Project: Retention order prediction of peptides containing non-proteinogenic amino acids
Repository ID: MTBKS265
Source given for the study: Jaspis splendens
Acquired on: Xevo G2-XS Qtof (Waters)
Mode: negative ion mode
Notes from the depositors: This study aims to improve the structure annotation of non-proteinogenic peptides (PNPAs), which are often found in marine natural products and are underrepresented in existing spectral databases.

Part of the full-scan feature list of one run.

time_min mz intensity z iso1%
12.65 637.174 2.4e2 - -
12.65 112.986 3.8e2 - -
12.65 293.179 3.2e2 - -
12.66 216.855 2.5e2 - -
12.66 145.923 2.4e2 - -
12.66 115.925 6.8e2 - -
12.66 98.940 4.1e2 - -
12.66 383.716 3.0e2 - -
12.66 255.064 3.9e2 - -
12.67 293.183 3.4e2 - -
12.67 216.851 2.9e2 - -
12.68 339.201 6.0e2 - -
12.68 384.711 2.9e2 - -
12.68 145.922 2.6e2 - -
12.68 228.859 5.3e2 - -
12.68 182.989 2.7e2 - -
12.68 117.929 2.7e2 - -
12.69 101.930 5.8e2 - -
12.70 326.183 4.0e2 - -
12.70 714.183 2.6e2 - -
12.70 99.932 3.3e2 - -
12.70 112.985 3.0e2 - -
12.70 101.941 2.5e2 - -
12.70 339.218 2.8e2 - -
12.70 383.702 3.0e2 - -
12.71 202.855 2.6e2 - -
12.71 145.926 2.8e2 - -
12.71 637.147 2.4e2 - -
12.72 198.864 4.9e2 - -
12.72 228.854 4.2e2 - -
12.72 216.856 2.6e2 - -
12.72 184.868 5.3e2 - -
12.72 925.234 2.9e2 - -
12.72 339.215 2.7e2 - -
12.73 199.867 2.9e2 - -
12.73 228.849 2.5e2 - -
12.73 101.936 6.7e2 - -
12.73 201.862 5.9e2 - -
12.73 340.210 2.6e2 - -
12.73 102.931 3.1e2 - -
12.73 98.937 3.7e2 - -
12.73 637.166 3.5e2 - -
12.74 198.866 2.8e2 - -
12.74 255.072 6.0e2 - -
12.74 112.984 3.0e2 - -
12.74 112.987 4.6e2 - -
12.74 184.867 4.6e2 - -
12.75 198.861 3.4e2 - -
12.75 182.990 2.8e2 - -
12.75 255.066 4.6e2 - -
12.75 383.709 3.9e2 - -
12.76 99.930 3.9e2 - -
12.76 115.924 6.6e2 - -
12.76 115.916 4.3e2 - -
12.76 184.862 5.0e2 - -
12.77 144.931 5.2e2 - -
12.77 98.940 3.1e2 - -
12.77 327.185 2.6e2 - -
12.77 383.717 3.7e2 - -
12.77 311.178 2.5e2 - -
12.77 201.867 3.4e2 - -
12.78 358.030 5.6e2 - -
12.78 311.160 2.9e2 - -
12.78 327.197 2.8e2 - -
12.78 390.867 5.2e2 - -
12.78 300.875 5.1e2 - -
12.78 143.953 4.6e2 - -
12.78 535.792 2.6e2 - -
12.79 461.794 4.8e2 - -
12.79 351.869 4.6e2 - -
12.79 141.935 3.8e2 - -
12.79 362.871 3.7e2 - -
12.79 186.930 3.5e2 - -
12.79 340.196 2.8e2 - -
12.79 185.935 2.6e2 - -
12.79 316.871 6.7e2 - -
12.79 342.866 5.2e2 - -
12.79 464.795 5.0e2 - -
12.79 101.950 3.0e2 - -
12.79 219.877 3.9e2 - -
12.79 503.798 3.3e2 - -
12.79 302.866 2.4e2 - -
12.79 311.171 6.1e2 - -
12.79 418.796 4.6e2 - -
12.79 432.111 3.0e2 - -
12.79 261.872 3.0e2 - -
12.79 300.883 2.8e2 - -
12.79 271.866 2.4e2 - -
12.79 252.864 5.4e2 - -
12.79 425.798 4.6e2 - -
12.79 189.927 2.6e2 - -
12.79 351.862 2.6e2 - -
12.79 455.796 2.4e2 - -
12.80 157.934 5.1e2 - -
12.80 162.882 2.9e2 - -
12.80 436.801 2.9e2 - -
12.80 453.784 2.7e2 - -
12.80 270.870 2.6e2 - -
12.80 638.702 2.5e2 - -
12.80 492.788 2.4e2 - -
12.80 488.788 6.3e2 - -
12.80 298.864 4.2e2 - -
12.80 174.962 3.8e2 - -
12.80 316.865 3.2e2 - -
12.80 327.190 3.1e2 - -
12.80 307.850 2.8e2 - -
12.80 453.798 2.6e2 - -
12.80 174.956 6.6e2 - -
12.80 148.919 5.0e2 - -
12.80 164.881 3.7e2 - -
12.80 457.788 2.4e2 - -
12.80 192.929 6.3e2 - -
12.80 208.869 5.6e2 - -
12.80 145.936 4.2e2 - -
12.80 145.945 3.5e2 - -
12.80 473.116 3.3e2 - -
12.80 194.921 3.2e2 - -
12.80 640.727 3.1e2 - -
12.80 176.855 2.8e2 - -
12.80 346.848 2.6e2 - -
12.80 104.928 6.3e2 - -
12.80 252.858 5.6e2 - -
12.80 490.785 5.2e2 - -
12.80 130.967 2.7e2 - -
12.80 339.199 5.9e2 - -
12.80 174.952 5.2e2 - -
12.80 174.872 2.9e2 - -
12.81 311.164 3.5e2 - -
12.81 418.789 3.2e2 - -
12.81 490.777 3.1e2 - -
12.81 492.782 2.9e2 - -
12.81 562.725 2.6e2 - -
12.81 206.877 5.3e2 - -
12.81 566.722 2.6e2 - -
12.81 162.885 3.2e2 - -
12.81 231.925 2.4e2 - -
12.82 250.869 4.6e2 - -
12.82 425.795 3.3e2 - -
12.82 174.864 4.5e2 - -
12.82 176.862 2.4e2 - -
12.82 299.061 3.1e2 - -
12.83 431.097 3.6e2 - -
12.83 340.870 3.5e2 - -
12.83 145.932 3.1e2 - -
12.83 174.868 2.6e2 - -
12.83 325.180 4.2e2 - -
12.83 296.870 2.6e2 - -
12.83 115.920 2.5e2 - -
12.83 231.933 5.7e2 - -
12.83 299.046 4.7e2 - -
12.83 104.934 3.4e2 - -
12.83 174.859 3.1e2 - -
12.84 190.930 3.2e2 - -
12.84 431.090 3.0e2 - -
12.84 146.920 2.8e2 - -
12.84 340.857 2.7e2 - -
12.84 431.102 4.0e2 - -
12.85 100.929 2.9e2 - -
12.85 217.880 2.5e2 - -
12.85 431.096 4.6e2 - -
12.86 116.925 6.4e2 - -
12.87 190.925 3.4e2 - -
12.87 299.048 3.6e2 - -
12.87 157.931 4.2e2 - -
12.88 344.866 4.3e2 - -
12.88 129.938 4.1e2 1 10
12.88 390.868 2.3e2 - -
12.88 190.929 5.1e2 - -
12.89 231.937 4.8e2 - -
12.90 303.862 4.8e2 1 25
12.90 190.937 2.7e2 - -
12.90 231.929 6.3e2 - -
12.90 157.929 5.8e2 - -
12.90 129.936 4.7e2 - -
12.91 190.930 3.9e2 - -
12.91 316.871 2.4e2 - -
12.91 143.951 2.4e2 - -
12.91 157.932 6.2e2 - -
12.91 102.951 5.7e2 - -
12.91 344.863 5.9e2 - -
12.92 146.942 5.5e2 - -
12.92 100.935 5.9e2 - -
12.92 359.039 2.4e2 - -
12.92 243.900 3.4e2 - -
12.92 114.935 2.8e2 - -
12.92 231.930 4.7e2 - -
12.92 161.915 2.4e2 - -
12.93 316.770 2.8e2 - -
12.93 231.939 2.8e2 - -
12.93 173.873 2.6e2 - -
12.93 424.051 3.5e2 - -
12.93 99.926 3.3e2 - -
12.93 115.920 2.5e2 - -
12.93 169.883 2.4e2 - -
12.93 217.857 4.7e2 - -
12.94 416.705 4.4e2 - -
12.94 344.865 2.5e2 - -
12.94 231.926 2.6e2 - -
12.94 273.791 3.8e2 - -
12.94 213.866 3.5e2 - -
12.94 174.864 3.0e2 - -
12.94 218.857 2.9e2 - -
12.94 287.776 3.0e2 - -
12.94 144.919 2.4e2 - -
12.95 114.933 4.3e2 - -
12.95 217.848 3.8e2 - -
12.95 214.861 3.9e2 - -
12.95 199.855 3.3e2 - -
12.95 118.933 2.8e2 - -
12.95 118.927 5.2e2 - -
12.95 231.939 3.8e2 - -
12.95 144.924 3.7e2 - -
12.95 257.856 2.6e2 - -
12.95 101.935 2.4e2 - -
12.96 157.930 2.4e2 - -
12.96 362.787 2.9e2 - -
12.96 199.850 5.7e2 - -
12.96 146.947 3.2e2 - -
12.96 144.921 3.1e2 - -
12.97 172.865 2.9e2 - -
12.97 273.783 2.4e2 - -
12.97 118.928 2.7e2 - -
12.97 200.862 3.8e2 - -
12.97 174.869 3.2e2 - -
12.97 272.798 2.5e2 - -
12.98 272.783 2.5e2 - -
12.98 146.936 5.1e2 - -
12.98 199.848 2.4e2 - -
13.01 102.951 6.2e2 - -
13.01 303.861 4.2e2 - -
13.01 316.785 3.1e2 - -
13.01 145.930 2.4e2 - -
13.01 101.939 3.8e2 - -
13.02 190.929 3.0e2 - -
13.02 272.787 2.9e2 - -
13.02 172.864 2.4e2 - -
13.02 307.853 2.7e2 - -
13.02 216.856 2.7e2 - -
13.02 178.981 2.5e2 - -
13.03 129.936 2.8e2 - -
13.03 145.934 3.8e2 - -
13.03 190.924 3.2e2 - -
13.03 157.934 3.0e2 - -
13.04 145.930 3.5e2 - -
13.04 102.956 3.1e2 - -
13.04 187.940 3.9e2 - -
13.04 173.869 2.6e2 - -
13.05 102.946 6.2e2 - -
13.05 146.944 5.1e2 - -
13.05 307.866 4.8e2 - -
13.05 157.927 3.4e2 - -
13.06 231.935 2.4e2 - -
13.06 217.863 5.2e2 - -
13.07 307.852 4.1e2 - -
13.07 235.925 2.4e2 - -
13.07 263.873 2.5e2 - -
13.08 187.942 3.1e2 - -
13.08 420.789 2.4e2 - -
13.09 145.931 5.8e2 - -
13.09 102.946 5.8e2 - -
13.09 187.939 4.7e2 - -
13.09 217.864 3.0e2 - -
13.09 352.851 4.0e2 - -
13.10 157.928 2.6e2 - -
13.10 146.935 5.0e2 - -
13.10 262.861 3.7e2 - -
13.10 187.942 4.0e2 - -
13.10 101.942 3.7e2 - -
13.10 145.928 3.6e2 - -
13.11 307.869 2.7e2 - -
13.11 117.939 2.4e2 - -
13.11 145.934 4.6e2 - -
13.12 117.931 2.9e2 - -
13.12 307.846 2.5e2 - -
13.12 146.935 5.9e2 - -
13.12 263.870 5.1e2 - -
13.12 352.850 3.9e2 - -
13.12 217.855 2.9e2 - -
13.12 307.853 4.4e2 - -
13.12 262.857 2.4e2 - -
13.13 217.867 2.5e2 - -
13.14 190.928 4.5e2 - -
13.14 217.861 3.5e2 - -
13.15 145.938 2.9e2 - -
13.15 190.925 3.5e2 - -
13.15 336.864 2.4e2 - -
13.15 116.928 5.7e2 - -
13.16 217.865 3.9e2 - -
13.16 262.858 2.5e2 - -
13.16 218.864 2.4e2 - -
13.16 157.932 2.5e2 - -
13.17 217.859 3.8e2 - -
13.17 116.932 4.2e2 - -
13.17 352.855 3.4e2 - -
13.17 102.946 4.5e2 - -
13.18 218.869 2.6e2 - -
13.18 307.853 5.8e2 - -
13.18 352.849 2.6e2 - -
13.18 145.929 5.5e2 - -
13.18 101.943 4.9e2 - -
13.19 235.927 3.2e2 - -
13.19 102.946 4.5e2 - -
13.19 263.855 2.4e2 - -
13.20 262.853 2.5e2 - -
13.20 190.929 4.6e2 - -
13.20 102.952 4.0e2 - -
13.20 145.926 2.8e2 - -
13.20 263.865 4.5e2 - -
13.20 235.936 2.4e2 - -
13.20 307.860 6.2e2 - -
13.22 101.939 4.1e2 - -
13.22 187.940 3.5e2 - -
13.22 217.867 3.2e2 - -
13.22 352.858 3.7e2 - -
13.23 235.926 3.2e2 - -
13.23 101.942 4.3e2 - -
13.23 307.849 2.5e2 - -
13.23 217.864 3.3e2 - -
13.24 262.860 2.7e2 - -
13.24 102.943 3.3e2 1 8
13.24 145.934 6.4e2 - -
13.25 263.866 3.8e2 - -
13.25 146.941 6.6e2 - -
13.25 101.939 4.3e2 - -
13.26 235.922 2.6e2 - -
13.26 173.872 2.7e2 - -
13.26 190.930 2.5e2 - -
13.27 307.860 5.0e2 - -
13.27 101.944 4.6e2 - -
13.27 145.926 3.0e2 - -
13.27 218.869 3.6e2 - -
13.27 102.953 3.7e2 - -
13.28 190.932 3.4e2 - -
13.28 263.868 4.8e2 - -
13.28 307.850 3.7e2 - -
13.29 101.941 3.8e2 - -
13.29 235.930 3.5e2 - -
13.29 263.862 3.4e2 - -
13.29 101.951 2.3e2 - -
13.30 307.854 6.6e2 - -
13.30 352.855 6.2e2 - -
13.30 218.865 2.7e2 - -
13.30 235.921 2.9e2 - -
13.31 262.859 3.4e2 - -
13.32 146.935 4.4e2 - -
13.32 235.927 4.2e2 - -
13.32 116.929 3.9e2 - -
13.32 217.858 3.0e2 - -
13.32 263.863 3.5e2 - -
13.33 173.875 3.0e2 - -
13.33 307.860 4.4e2 - -
13.33 101.945 3.9e2 - -
13.33 453.784 2.6e2 - -
13.34 235.922 2.9e2 - -
13.34 278.856 2.9e2 - -
13.34 101.939 3.9e2 - -
13.34 352.853 6.4e2 1 14
13.34 207.928 2.4e2 - -
13.35 307.861 5.1e2 - -
13.36 217.863 5.1e2 - -
13.37 262.856 3.8e2 - -
13.37 116.926 2.6e2 - -
13.37 190.923 2.6e2 - -
13.37 217.853 3.7e2 - -
13.37 307.854 5.1e2 - -
13.37 101.942 4.5e2 - -
13.38 235.921 2.7e2 - -
13.38 235.932 4.5e2 - -
13.38 217.860 4.5e2 - -
13.38 263.866 4.3e2 - -
13.38 101.945 4.0e2 - -
13.38 116.931 3.1e2 - -
13.38 190.932 3.0e2 - -
13.39 145.938 2.9e2 - -
13.39 263.857 2.7e2 - -
13.40 207.930 2.3e2 - -
13.40 307.867 4.5e2 - -
13.41 235.927 4.3e2 - -
13.41 262.859 3.5e2 - -
13.41 352.845 2.5e2 - -
13.41 263.867 3.7e2 - -
13.41 116.929 2.6e2 - -
13.42 218.870 2.7e2 - -
13.42 102.954 3.2e2 - -
13.42 235.931 2.9e2 - -
13.43 190.931 4.7e2 - -
13.44 235.926 3.7e2 - -
13.44 145.936 4.5e2 - -
13.45 190.927 4.0e2 - -
13.45 235.929 2.7e2 - -
13.45 307.851 5.0e2 - -
13.45 102.949 5.8e2 - -
13.47 352.856 3.7e2 - -
13.47 145.936 4.2e2 - -
13.47 235.937 2.3e2 - -
13.48 101.941 6.0e2 - -
13.48 307.863 4.8e2 - -
13.48 217.866 4.1e2 - -
13.49 262.859 4.7e2 - -
13.49 235.926 4.6e2 - -
